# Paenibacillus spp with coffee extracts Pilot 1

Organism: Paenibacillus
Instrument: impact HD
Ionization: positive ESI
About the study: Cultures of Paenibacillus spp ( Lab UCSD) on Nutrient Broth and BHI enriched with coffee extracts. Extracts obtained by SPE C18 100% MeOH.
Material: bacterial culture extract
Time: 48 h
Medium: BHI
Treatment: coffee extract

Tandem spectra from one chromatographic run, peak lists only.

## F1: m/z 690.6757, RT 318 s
High at m/z 226.0974 323.1567 331.1504 428.2082 429.2101 688.4343.
Mid at m/z 269.0910 380.1660 397.1551 687.0860.

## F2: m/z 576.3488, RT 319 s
High at m/z 110.0389 183.1250 211.1236 223.1355 251.1328.
Mid at m/z 116.0387 178.1089 229.1360 301.1295 326.1957.

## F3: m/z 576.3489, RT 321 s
High at m/z 110.0386 183.1255 211.1237 223.1358 251.1325 326.1945.
Mid at m/z 116.0387 178.1093 252.1369 301.1234.

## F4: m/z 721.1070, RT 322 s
High at m/z 721.1060.
Mid at m/z 89.0240 133.0565 166.0640.
Low at m/z 144.0488 177.0891 188.0802 210.0940 691.4197 691.7552.

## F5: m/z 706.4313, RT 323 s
High at m/z 706.4293.
Mid at m/z 133.0565 166.0654.
Low at m/z 89.0244 144.0500 177.0888 188.0799 676.7433 677.0800 677.4148.

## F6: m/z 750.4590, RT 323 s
High at m/z 750.4598.
Mid at m/z 166.0646 177.0884 691.4243 691.7524 706.0952 706.4323 706.7733 720.7700 721.1091.

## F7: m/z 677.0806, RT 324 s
High at m/z 677.0783.
Mid at m/z 133.0570.
Low at m/z 89.0247 144.0482 166.0639 177.0881 647.3914 647.7240 648.0636 674.3980.

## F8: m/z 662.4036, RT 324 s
High at m/z 662.4031.
Mid at m/z 89.0240 133.0561 177.0887 244.1116 341.1701.
Low at m/z 144.0475 166.0634 632.7196 633.0513.

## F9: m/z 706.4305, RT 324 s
High at m/z 706.4294.
Mid at m/z 177.0886 188.0788 662.0693 662.4017 676.7433 677.0807.
Low at m/z 89.0234 144.0511 166.0655.

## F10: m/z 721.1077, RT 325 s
High at m/z 721.1049.
Mid at m/z 133.0568 144.0490 166.0652 177.0880 676.7435 677.0730 691.4155 691.7535.
Low at m/z 692.0873.

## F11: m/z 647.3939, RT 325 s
High at m/z 647.3936.
Mid at m/z 89.0235 120.0494 133.0563 244.1109 428.2101 618.0479 618.3776.
Low at m/z 618.7089 645.3873.

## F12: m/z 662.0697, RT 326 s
High at m/z 662.0690.
Mid at m/z 133.0581 144.0486 166.0646 177.0860 244.1100 341.1711 633.0532 633.3829.
Low at m/z 89.0244.

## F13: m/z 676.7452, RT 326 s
High at m/z 676.7427.
Mid at m/z 133.0566 166.0639 177.0879 674.3937.
Low at m/z 89.0233 244.1108 632.7181 647.3901 647.7242.

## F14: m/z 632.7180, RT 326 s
High at m/z 632.7165.
Mid at m/z 133.0569 144.0489 166.0638 177.0886 244.1128.
Low at m/z 89.0236 146.0665 289.1472 603.6954.

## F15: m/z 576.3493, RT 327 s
High at m/z 110.0383 183.1256 211.1232 223.1358 251.1334.
Mid at m/z 116.0393 178.1099 224.1374 252.1379 326.1958.

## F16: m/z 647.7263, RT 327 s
High at m/z 647.7285.
Mid at m/z 133.0567 217.0609 244.1123 266.1077 314.1572 331.1486 428.2086 616.8259 618.0491.

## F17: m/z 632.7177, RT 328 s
High at m/z 632.7181.
Mid at m/z 72.9895 133.0571 144.0490 155.0553 177.0888 229.1340 244.1125 522.4269 630.3615.

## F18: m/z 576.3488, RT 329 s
High at m/z 110.0400 183.1255 211.1238 223.1356 251.1325 326.1954.
Mid at m/z 116.0386 178.1098 224.1397 252.1332.

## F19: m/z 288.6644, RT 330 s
High at m/z 110.0388 178.1099 223.1358.
Mid at m/z 70.0256 86.0592 116.0388 179.1129 251.1329.

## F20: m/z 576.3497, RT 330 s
High at m/z 110.0386 178.1107 183.1257 211.1232 223.1360 251.1333.
Mid at m/z 116.0386 229.1352 252.1345 326.1978.

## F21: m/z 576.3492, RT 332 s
High at m/z 110.0394 183.1262 211.1227 223.1359 251.1330 326.1971.
Mid at m/z 116.0396 178.1114 229.1350 252.1354.

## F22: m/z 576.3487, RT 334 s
High at m/z 110.0397 183.1265 211.1231 223.1350 251.1319.
Mid at m/z 116.0381 178.1086 224.1397 229.1361 326.1935.

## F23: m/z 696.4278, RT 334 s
High at m/z 696.4255.
Mid at m/z 428.2044 667.0737.
Low at m/z 89.0242 133.0551 144.0507 331.1510 652.0668 666.7430 681.4207.

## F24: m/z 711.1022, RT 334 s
High at m/z 711.1017.
Mid at m/z 133.0581 144.0496 177.0888 210.0947 537.4868 666.7433 681.4072 681.7455 682.0857.

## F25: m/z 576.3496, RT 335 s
High at m/z 110.0387 178.1108 183.1269 211.1238 223.1356 251.1333.
Mid at m/z 116.0394 184.1310 229.1341 326.1939.

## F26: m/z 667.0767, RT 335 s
High at m/z 667.0763.
Mid at m/z 144.0480 166.0645 188.0795 195.0657 229.1353 244.1145 245.1104 341.1705 473.2681.

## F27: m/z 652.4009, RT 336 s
High at m/z 244.1118 652.3976.
Mid at m/z 89.0239 169.1090 195.0647 213.1370 227.0840 245.1142 440.2438 650.0421.

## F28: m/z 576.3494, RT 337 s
High at m/z 110.0379 183.1257 211.1233 223.1374 251.1327.
Mid at m/z 178.1111 184.1299 212.1288 252.1359 326.1945.

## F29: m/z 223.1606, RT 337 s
High at m/z 137.0419 223.1612.
Mid at m/z 138.0488 180.1013 181.1103.

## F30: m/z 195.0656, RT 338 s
High at m/z 138.0376.
Mid at m/z 83.0232 110.0388 123.0121 139.0401 195.0659.
Low at m/z 109.0067.
